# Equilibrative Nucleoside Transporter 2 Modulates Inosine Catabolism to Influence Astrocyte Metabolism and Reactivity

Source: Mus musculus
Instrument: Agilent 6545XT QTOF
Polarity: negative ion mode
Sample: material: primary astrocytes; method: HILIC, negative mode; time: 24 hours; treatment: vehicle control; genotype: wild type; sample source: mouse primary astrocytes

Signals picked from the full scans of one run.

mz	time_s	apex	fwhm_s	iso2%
730.9	225	2.2e3	4	-
768.8	225	4.1e2	4	-
866.8	225	4.1e2	3	-
337.0	225	3.0e4	3	8
239.0	225	1.8e4	2	4
516.9	225	1.2e4	2	-
614.9	225	9.6e3	2	-
712.9	225	5.9e3	2	-
810.9	225	4.3e3	1	-
616.9	225	2.0e3	2	-
518.9	225	1.7e3	2	-
908.9	225	1.5e3	1	-
812.9	225	1.5e3	1	-
1006.8	225	8.1e2	2	-
321.0	226	4.4e4	2	3
419.0	226	3.3e4	2	8
501.0	226	1.9e4	2	8
599.0	226	1.2e4	2	-
681.0	226	9.8e3	1	-
696.9	226	7.0e3	2	-
794.9	226	4.0e3	1	-
403.0	226	6.0e4	2	4
665.0	226	1.9e4	2	8
583.0	226	1.7e4	2	-
763.0	226	7.7e3	2	-
926.9	226	2.3e3	2	-
585.0	226	1.4e3	2	-
765.0	226	1.3e3	1	-
928.9	226	5.6e2	3	-
868.9	226	5.1e2	4	-
141.0	227	7.9e5	6	-
485.0	227	3.9e4	4	4
567.0	227	3.2e4	4	5
747.0	227	1.3e4	2	-
829.0	227	6.7e3	3	10
1008.9	227	1.1e3	3	-
223.0	227	8.4e4	5	1
649.0	227	3.9e4	4	4
911.0	227	2.6e3	4	13
993.0	227	1.7e3	4	-
1075.0	227	7.3e2	4	-
1239.0	227	4.6e2	2	-
305.0	228	1.9e5	4	1
731.0	228	2.9e4	3	5
813.0	228	1.3e4	3	5
977.0	228	2.9e3	3	-
345.0	228	1.6e3	3	-
985.0	228	5.7e2	3	-
1223.0	228	4.8e2	2	-
387.0	228	2.5e5	4	1
469.0	228	1.3e5	3	1
551.0	228	7.5e4	3	1
633.0	228	6.5e4	3	2
715.0	228	4.4e4	3	2
797.0	228	1.4e4	3	-
895.0	228	5.2e3	3	7
879.0	228	3.9e3	3	-
961.0	228	2.4e3	2	-
1059.0	228	1.2e3	3	-
1043.0	228	7.1e2	2	-
1141.0	228	6.5e2	2	-
903.0	228	5.2e2	2	-
1157.0	228	4.5e2	2	-
1067.0	228	4.3e2	2	-
1018.0	228	4.2e2	2	-
657.0	229	1.6e3	3	-
575.0	229	1.6e3	3	-
739.0	229	9.9e2	3	-
919.0	229	8.8e2	3	-
821.0	229	6.8e2	2	-
1001.0	229	6.3e2	3	-
493.0	229	1.4e3	4	-
673.0	229	1.4e3	4	-
755.0	229	1.3e3	4	-
263.0	229	1.2e3	5	-
837.0	229	1.1e3	4	-
509.0	229	6.9e2	3	-
934.9	229	5.8e2	4	-
97.0	229	4.8e2	6	-
345.0	230	3.2e3	2	-
411.0	230	2.6e3	4	-
329.0	230	2.4e3	4	-
591.0	230	1.7e3	5	-
509.0	230	1.2e3	3	-
427.0	230	8.4e2	5	-
770.9	230	8.3e2	5	-
852.9	230	8.1e2	2	-
1016.9	230	4.3e2	4	-
427.0	230	1.3e3	4	-
247.0	230	1.1e3	5	-
606.9	230	1.1e3	4	-
181.0	231	1.0e3	5	-
524.9	231	7.8e2	4	-
442.9	231	6.2e2	5	-
598.9	231	5.9e2	3	-
704.9	231	4.9e2	2	-
622.9	231	7.4e2	4	-
337.0	232	5.1e2	5	-
279.0	232	4.5e2	3	-
157.0	233	5.6e3	7	7
